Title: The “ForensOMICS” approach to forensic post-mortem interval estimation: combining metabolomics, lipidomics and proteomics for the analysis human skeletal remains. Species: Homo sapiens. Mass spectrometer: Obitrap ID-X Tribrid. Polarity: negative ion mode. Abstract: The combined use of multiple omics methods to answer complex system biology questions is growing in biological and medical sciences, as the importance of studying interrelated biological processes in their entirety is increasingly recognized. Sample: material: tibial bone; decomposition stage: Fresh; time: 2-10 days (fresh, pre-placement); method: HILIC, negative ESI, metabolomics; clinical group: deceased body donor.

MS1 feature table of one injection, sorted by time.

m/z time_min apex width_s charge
773.3754 0.66 4.5e4 4 -
517.2978 1.20 5.6e4 20 -
368.0814 1.43 2.1e5 11 -
416.2818 1.44 2.4e5 8 1
421.2783 1.45 4.8e4 7 1
763.5735 1.45 4.4e4 5 1
544.3110 1.46 2.5e5 8 1
421.2971 1.46 1.4e5 8 1
691.5343 1.46 1.4e5 6 1
511.1738 1.46 8.8e4 8 1
600.3734 1.46 5.0e4 7 1
625.4480 1.46 4.5e4 6 1
616.3501 1.48 2.0e5 8 1
405.3023 1.48 9.5e4 7 1
527.2877 1.48 5.2e4 6 1
405.2659 1.49 2.3e5 9 1
403.2866 1.49 2.0e5 6 1
659.3996 1.49 1.3e5 8 1
569.3343 1.49 9.8e4 7 1
451.3086 1.49 5.3e4 11 -
730.4365 1.49 4.6e4 7 -
438.2873 1.51 5.0e4 8 -
668.3611 1.53 6.7e4 6 -
489.2659 1.53 6.6e4 3 -
728.3867 1.53 6.0e4 8 -
523.2356 1.53 4.9e4 7 -
580.1633 1.53 4.6e4 6 -
473.2533 1.54 2.2e5 6 1
1049.4940 1.54 5.2e4 5 -
1137.5395 1.55 5.2e4 3 -
604.1844 1.55 4.7e4 6 -
370.0742 1.56 1.4e5 8 -
407.1667 1.56 1.2e5 5 1
585.3256 1.56 7.9e4 6 -
937.4469 1.56 4.9e4 4 -
983.4628 1.56 4.8e4 2 -
355.1108 1.57 8.1e4 4 -
984.4491 1.57 4.7e4 5 -
701.1887 1.58 1.5e5 4 -
699.3182 1.58 1.2e5 4 -
863.2410 1.58 8.4e4 4 -
1166.5546 1.58 6.0e4 7 -
779.2036 1.58 5.6e4 4 -
827.2643 1.59 1.1e5 9 -
364.9660 1.59 1.0e5 5 -
1108.5357 1.59 7.5e4 5 -
423.1636 1.59 6.3e4 5 -
703.1862 1.59 6.2e4 4 -
537.1143 1.59 5.3e4 8 -
934.4273 1.59 5.0e4 5 -
684.3373 1.60 2.7e5 8 1
539.1367 1.60 2.3e5 4 -
1035.3216 1.60 2.1e5 10 1
637.3243 1.60 1.4e5 12 1
386.9679 1.60 1.3e5 6 -
487.3051 1.60 1.2e5 12 -
473.2896 1.60 9.9e4 7 -
974.4641 1.60 9.2e4 3 -
566.1554 1.60 9.1e4 2 -
595.2766 1.60 9.0e4 8 -
771.3656 1.60 7.4e4 6 -
944.4508 1.60 7.1e4 4 -
490.0984 1.60 7.1e4 7 -
1117.5160 1.60 6.8e4 6 -
798.4235 1.60 6.8e4 6 1
541.1339 1.60 6.7e4 4 -
873.2695 1.61 2.8e5 8 1
617.1522 1.61 2.4e5 4 1
579.1611 1.61 1.0e5 9 -
759.5216 1.61 9.0e4 8 -
727.3475 1.61 7.5e4 2 -
1025.4838 1.61 6.9e4 5 -
700.3208 1.61 5.4e4 5 -
503.1600 1.62 2.7e5 5 1
665.2121 1.62 2.5e5 6 1
835.3944 1.62 2.0e5 4 -
710.3122 1.62 1.4e5 8 -
879.4211 1.62 1.1e5 2 -
517.2403 1.62 6.8e4 7 -
881.4093 1.62 6.1e4 3 -
736.3248 1.62 4.8e4 2 -
421.2972 1.63 1.9e5 4 -
604.2215 1.63 1.9e5 2 -
583.2311 1.63 1.3e5 4 -
612.2602 1.63 1.3e5 5 -
661.2432 1.63 1.2e5 2 -
636.2595 1.63 1.1e5 4 -
482.1490 1.63 9.5e4 3 -
695.2980 1.63 9.4e4 2 -
501.3600 1.63 9.0e4 4 -
529.2241 1.63 8.4e4 3 -
567.2015 1.63 8.1e4 3 -
707.2978 1.63 8.0e4 2 -
909.4464 1.63 7.7e4 5 -
527.2082 1.63 6.7e4 3 -
970.4648 1.63 6.1e4 6 -
553.1860 1.63 6.0e4 4 -
695.2417 1.64 2.5e5 3 -
581.2167 1.64 2.1e5 3 -
456.1697 1.64 2.1e5 4 -
